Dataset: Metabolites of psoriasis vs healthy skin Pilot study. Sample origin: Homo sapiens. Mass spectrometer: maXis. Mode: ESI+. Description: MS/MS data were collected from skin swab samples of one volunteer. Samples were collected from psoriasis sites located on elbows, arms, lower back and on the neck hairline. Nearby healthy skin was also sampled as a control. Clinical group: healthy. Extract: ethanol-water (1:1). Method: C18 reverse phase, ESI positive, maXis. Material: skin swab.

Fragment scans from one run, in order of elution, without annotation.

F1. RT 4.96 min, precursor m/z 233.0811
MID-SIZE PEAKS (5-30%): [140.0936 145.1024 169.0845 170.0760 175.1402 186.9345 197.1152 206.0621 211.9480 216.1711 217.1279 231.0928]
BIG PEAKS (above 30% of base peak): [233.0784]

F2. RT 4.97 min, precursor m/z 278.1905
BIG PEAKS (above 30% of base peak): [105.0668 117.0679 161.1306 165.0938 175.0481 187.1547 219.0126 232.0972 233.0704 234.1338 260.1356 261.2183 262.1467 270.0852]

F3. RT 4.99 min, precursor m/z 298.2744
BIG PEAKS (above 30% of base peak): [93.0562 93.0703 109.1029 113.0585 121.1001 239.1218 240.1831 248.2352 250.2483 260.2383 279.2395 280.2675 280.3081 298.2788]

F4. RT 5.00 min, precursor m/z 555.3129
MID-SIZE PEAKS (5-30%): [117.0738 121.1045 142.0463 168.1114 293.1426 325.2029 478.5855 521.2144 529.4935 539.3557]
BIG PEAKS (above 30% of base peak): [184.0105 266.0817 316.2829 555.3141]

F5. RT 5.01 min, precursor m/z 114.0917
MID-SIZE PEAKS (5-30%): [90.9511 97.0428 106.5351]
BIG PEAKS (above 30% of base peak): [114.0919]

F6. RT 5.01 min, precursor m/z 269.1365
MID-SIZE PEAKS (5-30%): [119.0872 135.0828 136.1222 169.9854 183.0814 189.1618 211.1962 223.1746 228.2339 241.1300 247.2591 263.0843]
BIG PEAKS (above 30% of base peak): [269.1359]

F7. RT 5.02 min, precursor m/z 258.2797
SMALL PEAKS (below 5%): [121.1045 221.8728 243.2244]
MID-SIZE PEAKS (5-30%): [109.0967 123.0815 150.0677 185.0422 187.1657 209.8463 239.1719 241.1516 243.1717 243.9597]
BIG PEAKS (above 30% of base peak): [258.2802]

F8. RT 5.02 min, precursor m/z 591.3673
BIG PEAKS (above 30% of base peak): [125.0966 171.0989 199.0963 213.1097 217.1075 292.1633 369.1948 387.1989 401.2176 415.2393 539.2766 557.3099 558.3060 589.2908]

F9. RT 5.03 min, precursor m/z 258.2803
SMALL PEAKS (below 5%): [241.1392 253.2688 254.2442]
MID-SIZE PEAKS (5-30%): [97.0996 127.0766 193.0808 203.1759 207.0565 207.1337 224.1706 226.1304 239.9491 241.0127]
BIG PEAKS (above 30% of base peak): [258.2789]

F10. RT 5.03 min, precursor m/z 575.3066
MID-SIZE PEAKS (5-30%): [97.1026 125.0937 189.1071 213.1110 369.1950 383.2055 387.2052 397.2169 415.2321 521.2617]
BIG PEAKS (above 30% of base peak): [227.1255 401.2138 539.2834 557.2922]

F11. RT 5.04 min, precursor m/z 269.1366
MID-SIZE PEAKS (5-30%): [250.1496 252.2038]
BIG PEAKS (above 30% of base peak): [108.0527 114.0945 151.1093 183.0357 197.0511 231.1745 231.2017 237.0540 251.2008 253.1581 267.1577 269.1344]

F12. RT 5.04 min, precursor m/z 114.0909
MID-SIZE PEAKS (5-30%): [82.5383 111.3361]
BIG PEAKS (above 30% of base peak): [114.0918]

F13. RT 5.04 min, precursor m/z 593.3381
BIG PEAKS (above 30% of base peak): [171.1003 197.0986 213.1116 227.1304 351.1766 387.1989 399.2347 401.2104 415.2249 417.2454 439.2717 557.3008 558.2947 591.3639]

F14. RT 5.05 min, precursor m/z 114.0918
MID-SIZE PEAKS (5-30%): [88.0399]
BIG PEAKS (above 30% of base peak): [114.0914]

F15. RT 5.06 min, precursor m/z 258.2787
MID-SIZE PEAKS (5-30%): [83.0883 85.1045 123.1189 125.0877 127.0789 164.0789 205.1017 221.1568 221.1834]
BIG PEAKS (above 30% of base peak): [99.0842 211.2107 212.2231 225.1599 258.2814]

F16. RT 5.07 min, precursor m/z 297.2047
MID-SIZE PEAKS (5-30%): [95.0865 133.0695 195.1026 195.1331 239.0815 243.2213]
BIG PEAKS (above 30% of base peak): [79.0593 123.0770 137.0957 147.1451 207.1481 215.1786 279.2323 297.2081]

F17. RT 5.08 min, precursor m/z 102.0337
MID-SIZE PEAKS (5-30%): [89.5949]
BIG PEAKS (above 30% of base peak): [88.0240 97.0270]

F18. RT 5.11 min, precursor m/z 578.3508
MID-SIZE PEAKS (5-30%): [189.1115 401.2184 415.2315]
BIG PEAKS (above 30% of base peak): [175.0953 227.1313 245.1368 355.2092 369.2351 373.2183 387.2355 397.2236 525.3038 543.3135 561.3254]

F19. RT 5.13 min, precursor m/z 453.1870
BIG PEAKS (above 30% of base peak): [119.0784 163.0770 166.1223 189.1289 303.0409 305.2841 333.1956 363.2443 393.2091 435.3078 443.2283 451.2267 451.2681 453.1835]

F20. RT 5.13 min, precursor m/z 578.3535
BIG PEAKS (above 30% of base peak): [83.0484 105.0750 169.1595 209.1614 227.1292 227.1658 246.1380 349.9333 373.2183 376.2174 543.3165 544.2968 561.3249 578.3528]

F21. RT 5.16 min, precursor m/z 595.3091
MID-SIZE PEAKS (5-30%): [109.0281 208.9487 267.0944 307.1487 407.1873 437.2144 563.0593 576.2448 581.3334 588.8251 593.3196 593.3710]
BIG PEAKS (above 30% of base peak): [409.2166 595.3102]

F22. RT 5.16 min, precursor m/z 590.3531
BIG PEAKS (above 30% of base peak): [97.1008 121.0388 125.0972 153.1321 222.1481 225.1508 227.1299 265.1194 369.2300 431.2525 482.2804 562.2625 573.3348 587.3451]

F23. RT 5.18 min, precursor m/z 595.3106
MID-SIZE PEAKS (5-30%): [99.0425 141.0646 145.1334 199.1354 245.1377 337.1077 355.2073 470.1767 574.1036]
BIG PEAKS (above 30% of base peak): [127.0227 153.0951 342.2517 593.3293 595.3157]

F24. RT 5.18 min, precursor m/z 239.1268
BIG PEAKS (above 30% of base peak): [105.0321 114.0944 163.0734 169.0973 175.0979 193.1192 206.1447 211.0140 219.1125 239.1236]

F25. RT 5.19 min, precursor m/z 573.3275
MID-SIZE PEAKS (5-30%): [145.0257 173.0809 228.2636 549.4296]
BIG PEAKS (above 30% of base peak): [130.1221 169.0792 172.1015 227.1222 229.1475 382.4118 501.3289 515.2764 570.3289 571.3262]

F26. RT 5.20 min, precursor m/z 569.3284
MID-SIZE PEAKS (5-30%): [101.0608 177.1320 205.1214 227.1252 254.1013 376.6723 381.2247 470.0044 520.1299 535.3508 537.3028 553.3790 567.3546]
BIG PEAKS (above 30% of base peak): [569.3294]

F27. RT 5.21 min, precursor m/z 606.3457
MID-SIZE PEAKS (5-30%): [157.0895 171.1007 245.1432 397.2209 402.2227 535.2866 553.3051 572.3115 606.3513]
BIG PEAKS (above 30% of base peak): [213.1091 227.1273 383.2098 401.2190 571.3129]

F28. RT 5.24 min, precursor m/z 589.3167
BIG PEAKS (above 30% of base peak): [139.0765 187.1110 227.1266 245.1361 366.1938 387.2280 399.2419 401.2161 453.1728 529.2460 553.3367 555.3486 572.3173 589.3206]

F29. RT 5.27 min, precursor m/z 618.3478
BIG PEAKS (above 30% of base peak): [93.0714 147.0846 188.1594 225.1506 227.1299 236.0356 245.1470 397.2200 413.2145 439.2524 490.5798 583.3128 584.3195 618.3448]

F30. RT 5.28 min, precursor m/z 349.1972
BIG PEAKS (above 30% of base peak): [113.0584 114.1029 141.0575 189.1096 225.0850 251.2383 264.1975 266.2144 294.2802 307.3156 312.2842 330.2937 331.3038 349.1969]

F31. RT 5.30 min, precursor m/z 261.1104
SMALL PEAKS (below 5%): [176.0384]
MID-SIZE PEAKS (5-30%): [143.0503]
BIG PEAKS (above 30% of base peak): [91.0117 151.1093 183.1001 228.1646 261.1134]

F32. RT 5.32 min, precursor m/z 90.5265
BIG PEAKS (above 30% of base peak): [79.0168 88.0219 90.5231]

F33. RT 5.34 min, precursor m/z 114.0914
MID-SIZE PEAKS (5-30%): [97.0858]
BIG PEAKS (above 30% of base peak): [114.0912]

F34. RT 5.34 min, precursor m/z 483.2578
MID-SIZE PEAKS (5-30%): [102.0947 119.0849 127.1124 150.1041 189.1070 239.1213 327.0409 340.1369 450.1354 451.2863 481.2410]
BIG PEAKS (above 30% of base peak): [223.1448 224.0812 483.2539]

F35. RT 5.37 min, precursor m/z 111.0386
MID-SIZE PEAKS (5-30%): [88.0175]
BIG PEAKS (above 30% of base peak): [74.9702 79.0204 83.0810 83.9640 99.0110 100.0303 105.0180]

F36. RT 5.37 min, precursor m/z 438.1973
MID-SIZE PEAKS (5-30%): [121.0891 155.1089 183.1190 185.2233 223.1359 260.1100 261.2302 282.1249 328.2284 373.6999 374.2343 398.1203 407.2596]
BIG PEAKS (above 30% of base peak): [438.1972]

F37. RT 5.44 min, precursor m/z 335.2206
MID-SIZE PEAKS (5-30%): [109.1008 144.1079 163.1278 189.1125 238.2277 255.2309 259.1362 269.0375 275.0773 298.2497 316.1820 319.1405 333.2174]
BIG PEAKS (above 30% of base peak): [335.2191]

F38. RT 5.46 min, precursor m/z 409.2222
BIG PEAKS (above 30% of base peak): [101.0589 123.1167 218.0986 227.1628 257.1495 314.2020 356.2049 359.6839 374.1803 385.1850 391.2011 392.2517 393.2208 409.2256]

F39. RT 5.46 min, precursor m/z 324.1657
BIG PEAKS (above 30% of base peak): [132.0911 139.0954 151.0761 157.1043 161.0570 163.9566 176.0817 205.0959 227.1418 230.1267 259.1669 291.1480 322.2015 324.1691]

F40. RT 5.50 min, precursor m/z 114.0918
MID-SIZE PEAKS (5-30%): [97.3053]
BIG PEAKS (above 30% of base peak): [114.0917]

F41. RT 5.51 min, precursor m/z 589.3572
BIG PEAKS (above 30% of base peak): [175.0712 227.1249 227.1717 271.1217 337.2246 358.1735 366.2320 371.2289 411.2609 429.2540 553.3449 571.3405 573.3535 589.3524]

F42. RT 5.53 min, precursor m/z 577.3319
BIG PEAKS (above 30% of base peak): [107.0855 125.1033 149.0587 153.0903 159.1132 165.1322 189.1098 373.2212 387.2454 388.2578 395.1628 575.3209 575.3674 577.3356]

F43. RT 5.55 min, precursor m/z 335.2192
BIG PEAKS (above 30% of base peak): [113.0966 133.0985 149.0624 179.1453 183.0976 185.1499 208.1049 227.0591 245.2239 289.1402 303.1519 311.2984 328.9421 335.2186]

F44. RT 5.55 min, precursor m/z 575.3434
BIG PEAKS (above 30% of base peak): [135.0805 167.1113 227.1261 245.1369 312.2426 313.1953 356.2127 369.2260 415.2298 554.3294 557.3398 565.7897 573.3320 575.3384]

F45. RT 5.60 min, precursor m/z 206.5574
MID-SIZE PEAKS (5-30%): [106.0383 134.0887 135.0758 149.0611 160.9969 194.8832 197.0137 200.9918 204.0594]
BIG PEAKS (above 30% of base peak): [105.0344 195.0484]

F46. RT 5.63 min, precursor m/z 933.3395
BIG PEAKS (above 30% of base peak): [201.1605 249.0315 285.1684 332.1551 395.2656 445.2773 469.0513 470.0421 544.1587 619.2308 621.2205 637.2514 687.7064 693.3745]

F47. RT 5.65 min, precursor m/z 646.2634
BIG PEAKS (above 30% of base peak): [89.0613 110.1019 131.0901 183.1057 205.1700 259.1267 260.1815 263.9233 285.1920 301.2131 337.1055 395.2973 630.4627 644.4106]

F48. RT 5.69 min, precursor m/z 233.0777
MID-SIZE PEAKS (5-30%): [89.0575 90.9472 220.9615]
BIG PEAKS (above 30% of base peak): [151.0774 155.1064 163.1074 217.1512 220.1083 221.0649 223.1180 233.0804]

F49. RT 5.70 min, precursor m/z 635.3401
BIG PEAKS (above 30% of base peak): [215.0734 271.0628 273.2010 301.2473 337.1019 338.1159 355.2187 367.1875 387.2359 446.3011 497.2157 591.5583 615.3726 633.3610]

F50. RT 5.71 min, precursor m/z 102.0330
MID-SIZE PEAKS (5-30%): [88.0342]
BIG PEAKS (above 30% of base peak): [88.0212 97.0290 100.0323]

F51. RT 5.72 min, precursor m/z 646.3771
BIG PEAKS (above 30% of base peak): [107.0835 133.0983 163.1201 189.1245 227.1263 243.1188 294.2156 357.2486 411.2421 431.2978 432.2479 455.2701 491.3068 599.8699]

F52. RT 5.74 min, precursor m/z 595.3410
MID-SIZE PEAKS (5-30%): [148.0821 250.1903 251.1629 270.1767 303.2104 337.2654 356.1812 390.2620 558.3297 563.3282 593.3619]
BIG PEAKS (above 30% of base peak): [209.1154 593.3276 595.3411]

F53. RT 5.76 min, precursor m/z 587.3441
BIG PEAKS (above 30% of base peak): [109.1070 125.0956 173.1150 227.1326 277.1518 381.1497 397.2309 399.2325 400.2373 410.0002 415.3024 448.2942 551.3188 569.3347]

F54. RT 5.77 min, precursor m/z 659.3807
BIG PEAKS (above 30% of base peak): [165.1373 190.1281 255.1769 257.1591 264.1493 273.1157 311.1859 337.2138 373.2081 387.2987 397.2164 451.3317 475.2308 616.4401]

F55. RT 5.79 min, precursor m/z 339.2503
MID-SIZE PEAKS (5-30%): [135.0827 151.1459 185.7729 193.0862 243.1095 244.1118 279.1842 305.2146 320.1463 322.1877 329.4035]
BIG PEAKS (above 30% of base peak): [337.1027 337.2441 339.2469]

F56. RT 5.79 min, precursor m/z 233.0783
SMALL PEAKS (below 5%): [218.8861]
MID-SIZE PEAKS (5-30%): [131.0035 148.1474 175.0296 209.9412 215.0793 215.1434 217.1132 217.1923]
BIG PEAKS (above 30% of base peak): [135.0804 198.1548 233.0805]

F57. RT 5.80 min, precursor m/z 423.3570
SMALL PEAKS (below 5%): [110.0309 163.1150 177.1161 189.1643 242.1526 259.1265 316.2950 321.3424 338.1854 375.7199 398.2033]
MID-SIZE PEAKS (5-30%): [321.2992]
BIG PEAKS (above 30% of base peak): [320.2949 423.3591]

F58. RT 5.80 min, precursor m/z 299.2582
BIG PEAKS (above 30% of base peak): [112.1240 121.1022 217.1307 219.2185 223.0764 239.1673 252.2004 253.2781 261.0597 265.1452 271.1250 279.2339 282.2838 283.1842]

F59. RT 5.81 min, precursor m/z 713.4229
BIG PEAKS (above 30% of base peak): [147.1136 163.1201 199.1073 201.0927 257.1558 327.0983 365.2435 367.2426 407.2352 469.3511 523.3493 556.3431 711.4001 713.4180]

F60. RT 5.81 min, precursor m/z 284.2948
MID-SIZE PEAKS (5-30%): [129.0879 137.0933 155.0692 171.0963 197.1933 227.1357 239.2042 248.2100 254.2851 263.0904 265.1387 265.2164 269.2119]
BIG PEAKS (above 30% of base peak): [284.2977]

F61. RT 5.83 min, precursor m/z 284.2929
MID-SIZE PEAKS (5-30%): [125.0920 167.1049 189.0986 197.1876 209.1497 249.1880 267.1591 269.2036]
BIG PEAKS (above 30% of base peak): [147.0870 191.1132 195.1384 203.1785 249.9669 284.2945]

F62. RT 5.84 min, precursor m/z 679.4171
BIG PEAKS (above 30% of base peak): [110.1038 121.1000 127.0339 151.0749 157.0867 164.0990 225.1678 269.1905 297.0867 642.4447 677.3771 677.4125 677.4714 679.4221]

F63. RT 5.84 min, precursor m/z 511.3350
BIG PEAKS (above 30% of base peak): [127.1145 157.1008 201.1264 213.0925 224.0304 238.0740 267.1039 315.2209 338.2949 453.9305 459.3170 491.3257 507.4901 511.3348]

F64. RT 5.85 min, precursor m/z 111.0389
BIG PEAKS (above 30% of base peak): [87.0020 88.0249 89.0274 97.0250 99.0148 101.0288 111.0424]

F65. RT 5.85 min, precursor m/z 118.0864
MID-SIZE PEAKS (5-30%): [118.0350 118.0501 118.3613]
BIG PEAKS (above 30% of base peak): [118.0865]

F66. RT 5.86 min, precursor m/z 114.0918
BIG PEAKS (above 30% of base peak): [96.0796 114.0903]

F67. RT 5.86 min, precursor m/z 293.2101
MID-SIZE PEAKS (5-30%): [121.1021 163.1175 231.0351]
BIG PEAKS (above 30% of base peak): [91.0534 95.0864 99.0761 115.9600 151.0701 251.1249 253.8953 276.2025 277.1747 282.6892 293.2143]

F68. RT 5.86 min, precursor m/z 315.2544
BIG PEAKS (above 30% of base peak): [95.0844 111.0739 141.1284 142.1267 149.0596 149.1265 155.1459 171.0235 213.0431 221.0944 243.2178 279.2388 297.2423 306.1841]

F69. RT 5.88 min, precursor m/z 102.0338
MID-SIZE PEAKS (5-30%): [81.0174]
BIG PEAKS (above 30% of base peak): [79.0163 88.0225 97.0279]

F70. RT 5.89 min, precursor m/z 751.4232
BIG PEAKS (above 30% of base peak): [184.0781 199.1132 227.1240 333.2067 335.1692 343.3307 377.2672 377.6998 415.2298 439.2490 449.2505 455.3243 697.4348 749.3756]

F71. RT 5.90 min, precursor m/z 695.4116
BIG PEAKS (above 30% of base peak): [121.1023 133.0984 171.0939 184.0769 213.1015 214.2513 217.0724 227.1300 256.2957 311.2001 503.2899 595.3016 693.3940 695.4062]

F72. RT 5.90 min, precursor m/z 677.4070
BIG PEAKS (above 30% of base peak): [123.0771 135.0782 137.1307 175.1087 181.1204 189.1208 200.1496 210.0991 231.1020 246.1350 266.1467 297.1831 504.2716 549.2719]

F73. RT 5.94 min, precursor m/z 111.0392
MID-SIZE PEAKS (5-30%): [83.9367]
BIG PEAKS (above 30% of base peak): [88.0045 96.0076 98.9932 99.0139]

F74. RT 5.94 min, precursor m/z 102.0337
MID-SIZE PEAKS (5-30%): [88.0511 91.0307]
BIG PEAKS (above 30% of base peak): [79.0151 88.0238 97.0279]

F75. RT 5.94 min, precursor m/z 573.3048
MID-SIZE PEAKS (5-30%): [99.0407 113.0628 196.1396 217.1544 357.2226 550.7824]
BIG PEAKS (above 30% of base peak): [163.1101 227.1319 239.1707 300.1583 313.2752 365.1565 370.2493 573.2985]

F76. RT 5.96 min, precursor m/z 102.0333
MID-SIZE PEAKS (5-30%): [91.9397]
BIG PEAKS (above 30% of base peak): [79.0155 88.0235 97.0297 98.0264]

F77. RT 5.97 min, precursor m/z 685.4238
BIG PEAKS (above 30% of base peak): [97.1035 99.0803 183.1433 247.1966 292.1939 293.2449 337.2542 355.1520 367.2108 533.3019 571.3024 647.3892 683.4393 685.4282]

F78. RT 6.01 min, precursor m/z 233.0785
MID-SIZE PEAKS (5-30%): [105.0668 123.1210 153.1222 177.1585 179.0953 203.0511 215.1230]
BIG PEAKS (above 30% of base peak): [113.9607 191.1326 233.0790]

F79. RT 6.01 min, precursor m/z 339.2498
MID-SIZE PEAKS (5-30%): [299.1704]
BIG PEAKS (above 30% of base peak): [89.9867 95.0864 124.0492 189.0933 206.1620 223.1358 225.0732 305.2145 319.0445 322.1591 323.2571 337.1034 337.1881]

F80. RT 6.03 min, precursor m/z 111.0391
BIG PEAKS (above 30% of base peak): [74.9324 87.0031 90.9435 95.9920 96.0076 97.0368 99.0169]

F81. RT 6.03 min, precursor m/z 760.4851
BIG PEAKS (above 30% of base peak): [142.1008 227.1251 255.2340 275.2058 347.1942 385.1418 387.1344 399.2332 415.2509 569.3311 676.1143 687.4507 707.4160 757.4346]

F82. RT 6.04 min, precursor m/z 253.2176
BIG PEAKS (above 30% of base peak): [93.0830 99.9886 109.1008 121.1001 123.1123 125.0584 133.0984 137.0957 191.1849 219.2068 220.1084 222.1659 235.1996 237.1819]

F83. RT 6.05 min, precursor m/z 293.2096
BIG PEAKS (above 30% of base peak): [84.0441 97.0702 184.1265 190.0925 195.1719 244.7303 247.1715 251.2071 259.1683 259.2035 275.2356 281.1408 291.2091 293.2122]

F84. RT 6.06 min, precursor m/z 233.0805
SMALL PEAKS (below 5%): [209.9788]
MID-SIZE PEAKS (5-30%): [129.0880 132.9356 168.9476 195.0914 201.0788 220.1143]
BIG PEAKS (above 30% of base peak): [233.0768]

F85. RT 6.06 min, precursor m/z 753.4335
BIG PEAKS (above 30% of base peak): [243.1313 267.1692 291.1549 311.0071 323.1413 410.2242 413.2107 414.2580 457.2237 489.2427 563.7673 710.3855 749.4333 751.4442]

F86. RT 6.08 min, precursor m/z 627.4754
BIG PEAKS (above 30% of base peak): [121.1023 123.0810 127.0811 176.1203 181.1258 189.1153 211.0598 216.0484 279.2275 325.2410 389.2222 495.8120 625.3021 625.3736]

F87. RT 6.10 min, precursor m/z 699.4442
BIG PEAKS (above 30% of base peak): [99.0427 127.0766 137.0981 215.0620 301.1994 340.2361 400.7149 663.3970 670.2759 679.3517 683.4728 697.4142 697.4900 699.4446]

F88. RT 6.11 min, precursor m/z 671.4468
MID-SIZE PEAKS (5-30%): [92.9182 150.9017 191.1465 333.1886 396.2821 410.3145 415.2743 421.3487 484.3468 495.3076 549.9897 616.3544 668.4426]
BIG PEAKS (above 30% of base peak): [671.4470]

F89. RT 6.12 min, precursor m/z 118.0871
MID-SIZE PEAKS (5-30%): [81.5713 98.0716 100.0224]
BIG PEAKS (above 30% of base peak): [118.0859]

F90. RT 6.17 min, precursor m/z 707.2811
MID-SIZE PEAKS (5-30%): [99.0809 159.1157 165.0555 187.0323 293.1528 305.2077 307.1870 354.1818 371.1640 592.8649 630.3577 664.9234]
BIG PEAKS (above 30% of base peak): [365.1346 366.1367]

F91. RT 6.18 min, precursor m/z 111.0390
MID-SIZE PEAKS (5-30%): [87.9988 99.9488 106.0145]
BIG PEAKS (above 30% of base peak): [88.0250 96.0085 97.0055 97.0271]
